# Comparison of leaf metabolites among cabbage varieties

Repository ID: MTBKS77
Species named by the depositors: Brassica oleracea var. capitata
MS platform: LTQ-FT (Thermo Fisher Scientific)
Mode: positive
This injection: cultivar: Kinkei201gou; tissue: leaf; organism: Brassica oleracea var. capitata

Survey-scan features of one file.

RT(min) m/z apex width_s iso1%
7.64 360.150 2.3e4 26 -
7.64 309.997 1.0e4 45 -
7.64 810.453 8.0e3 15 -
7.67 236.184 3.3e4 66 -
7.67 473.071 1.5e4 41 -
7.67 382.029 1.3e4 13 -
7.67 391.284 1.2e4 15 -
7.70 224.185 1.4e4 18 -
7.70 641.270 1.3e4 34 -
7.70 380.036 1.1e4 19 -
7.73 811.902 9.0e3 23 -
7.78 324.207 7.6e3 13 -
7.81 266.233 3.0e4 17 -
7.81 308.091 1.4e4 13 -
7.84 381.035 1.7e4 72 -
7.84 382.029 1.5e4 11 -
7.88 811.400 2.0e4 36 -
7.88 610.305 6.7e3 26 -
7.91 810.938 9.8e3 104 -
7.95 266.232 3.9e4 248 -
7.95 224.185 1.4e4 13 -
8.00 159.113 1.4e4 7 -
8.00 308.090 1.1e4 15 -
8.03 235.183 2.0e4 15 -
8.07 360.150 1.3e4 21 -
8.10 293.008 1.8e4 19 -
8.10 324.207 9.9e3 20 -
8.10 198.184 7.8e3 11 -
8.10 755.063 7.5e3 46 -
8.14 321.961 1.5e4 16 -
8.14 539.608 9.5e3 44 -
8.14 311.018 8.0e3 15 -
8.17 382.029 1.3e4 42 -
8.17 269.814 8.7e3 60 -
8.25 159.113 2.2e4 15 -
8.25 1218.770 9.8e3 33 -
8.25 321.962 9.5e3 15 -
8.25 812.418 9.3e3 20 -
8.29 308.000 8.5e3 17 -
8.29 614.204 8.4e3 48 -
8.29 1101.735 7.6e3 59 -
8.32 195.087 7.5e3 40 -
8.35 308.091 9.3e3 33 -
8.39 249.206 2.1e4 23 -
8.39 198.185 1.0e4 13 -
8.39 359.745 8.4e3 33 -
8.39 611.214 7.2e3 42 -
8.39 607.264 6.9e3 38 -
8.44 159.113 2.2e4 17 -
8.44 551.852 1.4e4 40 -
8.44 366.285 9.0e3 30 -
8.44 613.211 8.3e3 65 -
8.47 224.185 1.2e4 13 -
8.47 359.752 9.0e3 24 -
8.47 269.816 7.8e3 21 -
8.47 640.286 7.4e3 60 -
8.51 266.228 7.8e3 108 -
8.58 1120.727 2.5e4 93 -
8.58 612.208 2.5e4 82 -
8.58 610.211 1.7e4 72 -
8.58 309.997 1.2e4 27 -
8.58 198.185 7.6e3 23 -
8.61 469.353 2.7e4 38 48
8.61 391.284 8.4e3 34 -
8.66 267.236 6.3e3 40 -
8.70 380.037 9.2e3 64 -
8.80 381.035 1.6e4 23 -
8.80 308.000 1.1e4 28 -
8.84 382.029 1.0e4 13 -
8.84 224.185 9.5e3 22 -
8.89 402.087 1.3e4 9 -
8.92 409.018 3.9e4 11 -
8.92 294.264 8.4e3 33 -
8.95 236.184 2.6e4 30 -
8.95 249.206 2.0e4 48 -
8.98 324.207 1.3e4 76 -
8.98 198.185 1.1e4 42 -
8.98 195.087 7.2e3 48 -
9.01 437.972 2.8e4 12 -
9.01 230.990 1.1e4 9 -
9.04 382.029 1.2e4 12 -
9.04 329.006 1.1e4 16 -
9.04 224.185 9.8e3 21 -
9.04 207.159 7.6e3 84 -
9.04 234.060 7.2e3 12 -
9.07 308.091 2.4e4 36 -
9.07 391.284 9.8e3 16 -
9.07 281.008 8.2e3 16 -
9.15 402.087 3.4e4 24 -
9.15 236.184 2.8e4 8 -
9.15 438.980 2.8e4 30 -
9.15 235.183 1.8e4 8 -
9.15 906.428 1.6e4 39 97
9.15 380.039 8.2e3 37 -
9.18 381.035 1.5e4 21 -
9.18 210.058 1.5e4 24 -
9.18 230.990 1.2e4 19 -
9.18 409.008 1.1e4 26 -
9.18 601.046 9.8e3 12 -
9.18 812.420 7.4e3 20 -
9.24 308.000 9.3e3 63 -
9.24 391.283 8.1e3 7 -
9.36 391.284 9.3e3 11 -
9.39 329.006 6.8e3 10 -
9.42 195.087 7.6e3 26 -
9.45 381.035 1.7e4 17 -
9.45 224.185 9.9e3 15 -
9.49 210.061 4.2e4 26 -
9.49 437.972 1.1e4 9 -
9.60 551.351 2.2e4 42 -
9.64 249.206 1.9e4 28 -
9.64 612.207 1.7e4 51 32
9.64 1146.752 1.2e4 44 70
9.64 359.753 6.9e3 26 -
9.64 269.810 6.5e3 22 -
9.67 811.400 1.3e4 17 -
9.67 1119.649 8.7e3 35 -
9.67 1121.730 7.1e3 41 -
9.71 391.284 1.0e4 18 -
9.71 539.617 7.9e3 18 -
9.79 469.353 3.1e4 40 44
9.79 381.035 1.5e4 17 -
9.79 223.450 7.9e3 48 -
9.79 611.214 6.3e3 26 -
9.83 224.185 1.1e4 23 -
9.83 380.037 8.9e3 13 -
9.83 294.263 8.3e3 12 -
9.86 391.284 8.6e3 31 -
9.90 268.061 8.4e3 28 -
9.90 195.088 8.1e3 23 -
9.96 224.185 1.3e4 16 -
9.96 753.066 9.8e3 23 -
9.98 1104.705 9.3e3 27 -
10.03 379.038 4.0e4 69 16
10.03 551.853 1.3e4 72 -
10.03 324.207 1.2e4 26 -
10.03 281.008 7.3e3 30 -
10.09 198.185 9.2e3 46 -
10.09 610.305 6.8e3 28 -
10.13 437.971 2.5e4 12 -
10.13 230.989 1.3e4 8 -
10.13 308.000 1.0e4 14 -
10.16 210.057 2.6e4 12 -
10.16 322.076 1.4e4 7 -
10.16 234.060 1.1e4 8 -
10.19 162.076 1.3e4 8 -
10.19 599.057 1.3e4 13 -
10.19 640.286 8.9e3 34 -
10.19 294.263 7.1e3 38 -
10.21 438.980 4.2e4 13 -
10.21 409.015 1.8e4 19 -
10.21 409.008 1.4e4 13 -
10.21 195.087 9.4e3 10 -
10.21 437.960 8.6e3 11 -
10.21 329.006 8.5e3 17 -
10.26 437.972 5.0e4 13 -
10.26 210.058 3.5e4 13 -
10.26 322.077 2.6e4 10 -
10.26 601.046 2.4e4 17 -
10.26 234.061 2.0e4 8 -
10.26 619.056 1.8e4 11 -
10.26 230.990 1.5e4 17 -
10.26 631.007 1.5e4 13 -
10.26 381.035 1.4e4 17 -
10.26 786.141 1.1e4 8 -
10.26 427.029 9.3e3 8 -
10.26 193.034 8.5e3 11 -
10.26 339.103 8.3e3 14 -
10.29 171.076 1.0e4 17 -
10.29 162.076 7.9e3 7 -
10.29 801.307 7.6e3 17 -
10.32 906.428 1.8e4 26 95
10.32 322.035 7.4e3 22 -
10.35 236.184 3.8e4 53 -
10.35 380.022 1.2e4 69 -
10.35 329.006 7.3e3 11 -
10.38 281.008 1.2e4 24 -
10.41 207.159 7.5e3 57 -
10.41 1101.735 6.9e3 40 -
10.44 198.185 1.0e4 30 -
10.49 309.997 7.7e3 40 -
10.49 195.088 6.8e3 19 -
10.56 249.206 1.7e4 37 -
10.56 541.281 1.1e4 39 -
10.60 391.284 1.1e4 20 -
10.68 195.087 7.6e3 32 -
10.75 249.206 1.5e4 21 -
10.75 391.284 1.1e4 8 -
10.75 382.028 9.8e3 14 -
10.79 171.076 2.3e4 9 -
10.79 612.208 2.1e4 102 -
10.79 539.621 1.0e4 27 -
10.79 308.000 8.5e3 18 -
10.79 269.813 7.2e3 45 -
10.82 259.092 2.3e4 9 -
10.82 381.035 1.8e4 18 -
10.82 324.207 1.1e4 51 -
10.82 359.745 7.4e3 51 -
10.88 332.134 3.1e4 11 -
10.88 1121.731 8.0e3 27 -
10.88 755.062 6.4e3 56 -
10.91 171.076 2.3e4 14 -
10.91 224.185 1.3e4 38 -
10.95 236.184 2.7e4 8 -
10.95 210.061 8.2e3 8 -
10.95 1104.705 7.1e3 31 -
10.98 818.913 1.2e4 60 -
10.98 382.029 1.2e4 88 -
10.98 391.284 1.1e4 19 -
11.02 198.185 9.7e3 19 -
11.02 834.407 8.0e3 25 -
11.02 308.000 7.8e3 24 -
11.02 613.211 7.2e3 45 -
11.10 359.750 8.2e3 16 -
11.10 1148.758 6.6e3 22 -
11.14 613.157 2.0e4 15 -
11.14 198.185 1.2e4 30 -
11.14 469.347 6.8e3 13 -
11.14 274.006 6.4e3 22 -
11.17 235.182 2.0e4 17 -
11.17 268.061 9.7e3 13 -
11.20 324.207 8.0e3 8 -
11.24 307.081 2.8e4 17 31
11.24 307.077 1.9e4 13 23
11.24 551.853 1.4e4 99 -
11.24 334.149 1.1e4 17 -
11.27 307.585 1.9e4 11 -
11.27 381.035 1.6e4 11 -
11.27 274.006 8.8e3 15 -
11.27 195.087 7.6e3 18 -
11.35 294.263 7.7e3 44 -
11.38 470.356 1.8e4 60 -
11.42 236.184 3.0e4 8 -
11.42 391.284 1.1e4 32 -
11.42 268.061 1.1e4 18 -
11.42 308.000 9.0e3 18 -
11.45 610.211 1.4e4 98 -
11.45 324.207 9.8e3 25 -
11.45 539.626 7.9e3 55 -
11.45 1121.730 6.7e3 15 -
11.48 470.356 2.1e4 36 -
11.48 359.749 6.8e3 29 -
11.48 269.811 6.4e3 23 -
11.54 551.351 2.5e4 89 -
11.54 1146.753 2.1e4 45 -
11.54 359.743 6.6e3 21 -
11.61 268.061 1.5e4 8 -
11.61 1148.759 6.3e3 18 -
11.64 540.612 3.7e4 74 78
11.64 381.035 1.6e4 27 -
11.71 236.184 3.3e4 40 -
11.71 1147.756 1.5e4 89 -
11.71 324.207 1.1e4 23 -
11.71 198.185 9.4e3 27 -
11.76 609.302 1.6e4 295 -
11.76 391.284 1.0e4 18 -
11.76 610.296 8.4e3 26 -
11.80 249.206 1.6e4 70 -
11.80 274.006 8.2e3 20 -
11.80 195.087 8.2e3 30 -
11.83 469.353 4.7e4 100 -
11.83 245.076 2.5e4 8 -
11.90 173.129 4.7e4 15 -
11.90 753.065 1.2e4 20 -
11.94 182.080 2.0e4 11 -
11.94 607.264 9.6e3 42 -
11.94 626.278 6.8e3 34 -
11.99 811.901 1.1e4 40 -
11.99 469.339 6.5e3 84 -
12.02 223.107 3.5e4 25 -
12.02 755.061 6.8e3 13 -
12.05 182.081 3.9e4 15 -
12.08 1119.653 9.5e3 32 -
12.11 1495.831 3.4e4 11 -
12.11 379.029 8.4e3 68 -
12.14 132.102 5.0e4 8 -
12.14 174.131 4.6e4 8 -
12.14 379.038 4.0e4 72 -
12.14 380.300 3.5e4 13 -
12.14 811.399 1.8e4 25 -
12.14 132.100 1.3e4 16 -
12.14 223.447 1.3e4 18 -
12.16 1232.789 3.6e4 18 91
12.16 338.253 2.3e4 11 -
12.16 132.101 1.9e4 13 -
12.16 381.035 1.9e4 52 -
12.16 223.451 1.9e4 14 -
12.16 380.022 1.6e4 47 -
12.21 1139.649 1.7e4 34 -
12.24 149.074 2.4e4 8 -
12.24 223.105 1.7e4 20 -
12.26 313.115 3.6e4 7 -
12.26 182.079 2.7e4 13 -
12.26 177.105 1.5e4 12 -
12.32 268.102 2.5e4 7 -
12.32 1123.676 2.3e4 25 -
12.32 818.913 1.3e4 16 -
12.32 248.034 1.2e4 15 -
12.32 380.037 9.8e3 12 -
12.32 378.044 8.1e3 10 -
12.38 610.210 1.6e4 19 -
12.43 469.353 5.0e4 15 40
12.43 266.232 2.7e4 13 -
12.50 1101.617 1.3e4 32 -
12.50 223.450 1.0e4 25 -
12.53 132.102 2.7e4 9 -
12.53 1232.788 2.4e4 12 119
12.56 380.300 2.9e4 12 -
12.56 223.453 2.2e4 10 -
12.60 235.183 1.5e4 12 -
12.60 610.295 9.6e3 49 -
12.62 379.038 4.0e4 23 -
12.67 612.208 2.5e4 20 -
12.74 268.061 1.5e4 10 -
12.74 198.185 1.1e4 26 -
12.74 224.186 9.8e3 17 -
12.74 818.372 8.1e3 15 -
12.81 236.184 3.2e4 45 -
12.81 470.356 2.3e4 13 -
12.81 381.035 1.3e4 13 -
12.81 224.185 1.0e4 17 -
12.81 308.000 8.2e3 21 -
12.84 323.066 2.8e4 9 -
12.84 323.062 1.9e4 9 -
12.84 541.280 1.3e4 44 -
12.84 274.006 1.2e4 15 -
12.84 222.037 7.2e3 51 -
12.89 342.139 2.3e4 7 -
12.92 249.206 1.7e4 51 -
12.95 470.356 2.1e4 13 -
12.95 382.029 1.2e4 34 -
12.95 309.997 6.9e3 51 -
12.99 781.260 4.1e4 8 -
12.99 798.287 3.2e4 13 -
12.99 269.812 6.8e3 24 -
13.02 266.232 3.4e4 123 -
13.06 199.029 7.0e3 30 -
13.11 236.184 3.5e4 11 -
13.11 308.269 8.1e3 41 -
13.14 540.946 3.5e4 80 -
13.14 381.035 1.8e4 25 -
13.14 224.185 1.2e4 23 -
13.14 324.206 1.1e4 20 -
13.14 359.751 9.8e3 43 -
13.14 539.623 9.2e3 41 -
13.14 834.407 7.1e3 63 -
13.21 236.184 3.2e4 22 -
13.21 198.185 9.5e3 14 -
13.25 519.181 3.6e4 9 -
13.25 268.061 1.6e4 17 -
13.25 539.608 6.9e3 18 -
13.33 223.455 7.5e3 25 -
13.33 640.285 6.8e3 50 -
13.37 294.264 1.2e4 46 -
13.40 324.207 1.0e4 23 -
13.40 269.813 8.6e3 33 -
13.44 274.006 1.1e4 43 -
13.51 198.185 1.2e4 38 -
13.51 1104.703 7.7e3 14 -
13.56 236.184 3.6e4 37 -
13.56 235.183 2.5e4 19 14
13.56 508.148 1.8e4 9 -
13.56 1121.729 7.7e3 73 -
13.60 470.356 2.8e4 84 -
13.60 268.061 1.7e4 20 -
13.60 381.035 1.6e4 20 -
13.60 391.284 1.0e4 50 -
13.63 811.399 1.5e4 27 -
13.63 1118.644 1.1e4 138 -
13.63 382.029 1.1e4 52 -
13.67 249.206 1.4e4 8 -
13.67 626.278 7.1e3 53 -
13.67 173.128 7.0e3 19 -
13.70 381.035 2.1e4 9 -
13.70 268.061 1.3e4 40 -
13.70 207.159 6.9e3 69 -
13.70 222.037 6.2e3 13 -
13.73 308.269 8.6e3 32 -
13.73 380.037 8.4e3 29 -
13.78 379.038 4.0e4 69 -
13.78 325.132 3.1e4 11 -
13.78 274.006 8.9e3 19 -
13.78 224.011 7.2e3 7 -
13.85 143.118 6.3e3 45 -
13.89 540.612 5.1e4 121 -
13.89 249.206 1.7e4 40 -
13.89 541.281 1.3e4 27 -
13.89 324.207 1.0e4 31 -
13.92 294.263 1.1e4 23 -
13.96 1146.752 2.9e4 119 -
13.96 551.853 1.5e4 84 54
13.96 308.000 9.3e3 31 -
13.96 391.284 8.9e3 29 -
13.96 199.029 7.5e3 59 -
14.01 540.603 8.1e3 48 -
14.01 1119.649 7.5e3 48 -
14.04 224.185 1.5e4 58 -
14.04 539.628 1.1e4 27 -
14.04 269.812 1.1e4 38 -
14.04 359.751 1.0e4 44 -
